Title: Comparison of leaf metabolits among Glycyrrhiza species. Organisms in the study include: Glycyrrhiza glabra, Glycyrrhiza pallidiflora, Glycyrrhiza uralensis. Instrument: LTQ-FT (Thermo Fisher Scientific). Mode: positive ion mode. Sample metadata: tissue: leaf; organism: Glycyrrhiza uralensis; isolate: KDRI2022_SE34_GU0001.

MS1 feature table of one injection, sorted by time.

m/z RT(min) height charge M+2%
525.158 32.67 2.0e4 - -
371.207 32.67 1.8e4 - -
707.146 32.70 5.9e4 1 -
707.168 32.70 3.9e4 - -
647.159 32.70 3.2e4 - -
520.203 32.70 3.1e4 - -
704.171 32.70 2.7e4 - -
342.597 32.70 2.5e4 - -
723.144 32.70 2.5e4 - -
342.591 32.74 5.2e4 - -
342.599 32.74 3.6e4 - -
481.163 32.74 2.9e4 - -
342.595 32.74 2.4e4 - -
1160.406 32.74 2.2e4 - -
443.189 32.76 7.1e4 - -
1257.277 32.76 3.9e4 - -
476.198 32.76 3.7e4 1 -
637.124 32.76 3.2e4 - -
481.153 32.76 3.1e4 - -
519.114 32.76 2.6e4 - -
438.221 32.76 2.4e4 - -
625.167 32.76 1.9e4 - -
896.415 32.76 1.7e4 - -
1235.295 32.79 7.1e4 1 20
988.330 32.79 4.0e4 - -
476.221 32.79 1.9e4 - -
286.536 32.79 1.8e4 - -
476.207 32.79 1.8e4 - -
1009.283 32.81 5.0e4 1 -
538.228 32.81 2.4e4 - -
1125.189 32.83 7.8e4 - -
1071.300 32.83 4.5e4 1 -
275.543 32.83 4.4e4 2 -
275.544 32.83 4.3e4 2 -
378.025 32.83 4.0e4 1 50
561.591 32.83 2.2e4 2 -
625.150 32.83 2.1e4 - -
1093.282 32.83 2.0e4 - -
303.050 32.86 7.3e4 1 -
380.032 32.86 6.9e4 1 -
